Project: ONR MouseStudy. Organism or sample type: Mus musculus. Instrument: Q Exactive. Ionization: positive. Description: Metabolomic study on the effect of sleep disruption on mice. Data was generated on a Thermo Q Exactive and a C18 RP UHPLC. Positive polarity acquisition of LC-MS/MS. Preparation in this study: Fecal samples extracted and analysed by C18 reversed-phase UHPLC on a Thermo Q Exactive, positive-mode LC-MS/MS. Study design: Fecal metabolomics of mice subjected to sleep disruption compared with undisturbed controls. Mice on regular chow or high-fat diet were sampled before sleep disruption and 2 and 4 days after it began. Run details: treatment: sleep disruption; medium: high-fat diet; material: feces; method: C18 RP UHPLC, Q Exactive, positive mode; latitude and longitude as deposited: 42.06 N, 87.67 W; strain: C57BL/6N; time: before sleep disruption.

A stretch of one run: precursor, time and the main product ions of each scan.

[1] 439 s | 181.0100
++++ (>50%):
116.972, 139.988
+++ (15-50%):
140.996
++ (4-15%):
57.935, 98.961, 114.956, 125.972, 138.102, 140.082, 148.962, 164.082, 171.978
+ (<4%):
115.964, 117.980, 139.086, 139.098, 141.066

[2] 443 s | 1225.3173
++++ (>50%):
91.057
+++ (15-50%):
73.047, 167.056, 285.009, 286.009, 299.059, 300.061, 301.058, 355.069, 356.070, 357.066, 359.029, 361.027
++ (4-15%):
93.054, 149.045, 223.064, 239.095, 287.006, 358.066, 360.031, 362.028, 431.087

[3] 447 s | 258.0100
++++ (>50%):
87.977, 104.008
+++ (15-50%):
147.014, 190.020
++ (4-15%):
80.948, 90.977, 105.004, 148.009
+ (<4%):
107.060, 155.965

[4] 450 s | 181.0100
++++ (>50%):
116.972, 139.988
+++ (15-50%):
140.996
++ (4-15%):
98.961, 125.972, 138.102, 139.098, 140.082, 148.962, 164.082, 171.978
+ (<4%):
57.935, 59.061, 97.076, 114.956, 117.980, 121.076, 122.071, 139.087, 140.069, 141.066

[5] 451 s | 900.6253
++++ (>50%):
229.002, 433.298
+++ (15-50%):
147.120, 214.985, 325.077, 434.299
++ (4-15%):
91.058, 197.011, 213.005, 217.197, 247.010, 254.963, 254.998, 256.979, 267.089, 281.104, 283.084, 297.101, 307.211, 409.172, 493.264, 864.140

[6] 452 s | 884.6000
++++ (>50%):
69.045
+++ (15-50%):
229.001, 433.300
++ (4-15%):
91.057, 147.121, 205.226, 213.007, 281.104, 325.074, 434.303, 447.039, 491.919, 689.240, 772.553
+ (<4%):
69.902, 118.026

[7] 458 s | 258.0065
++++ (>50%):
87.977, 104.008
+++ (15-50%):
147.014, 190.020
++ (4-15%):
80.948, 90.977, 105.004, 148.010

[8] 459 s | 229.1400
++++ (>50%):
163.965, 211.126
+++ (15-50%):
90.977, 116.952, 117.960, 119.975, 134.962, 212.129, 229.139
++ (4-15%):
76.933, 118.949, 118.967, 121.973, 141.983, 142.991, 145.954, 148.087, 153.138, 164.966, 165.962, 181.975, 189.114

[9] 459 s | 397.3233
++++ (>50%):
379.314, 397.326
+++ (15-50%):
90.977, 380.315
++ (4-15%):
64.978, 80.948, 107.967, 158.964, 162.998, 337.176
+ (<4%):
69.045, 81.907, 82.945, 158.896, 226.952, 261.773, 341.651

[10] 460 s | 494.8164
++++ (>50%):
80.948, 90.977
+++ (15-50%):
96.922, 156.014, 158.964, 216.923, 318.792, 336.804, 363.789, 381.800
++ (4-15%):
64.978, 82.945, 104.008, 107.967, 147.014, 162.998, 184.888, 206.893, 226.893, 233.027, 337.802, 426.797

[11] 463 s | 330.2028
++++ (>50%):
124.087, 165.114, 207.124, 266.873
+++ (15-50%):
166.098, 226.878, 244.889, 284.883
++ (4-15%):
57.935, 83.061, 125.071, 125.091, 148.087, 166.118, 182.889, 199.891, 208.127, 208.883, 248.861, 264.873, 265.874, 282.883
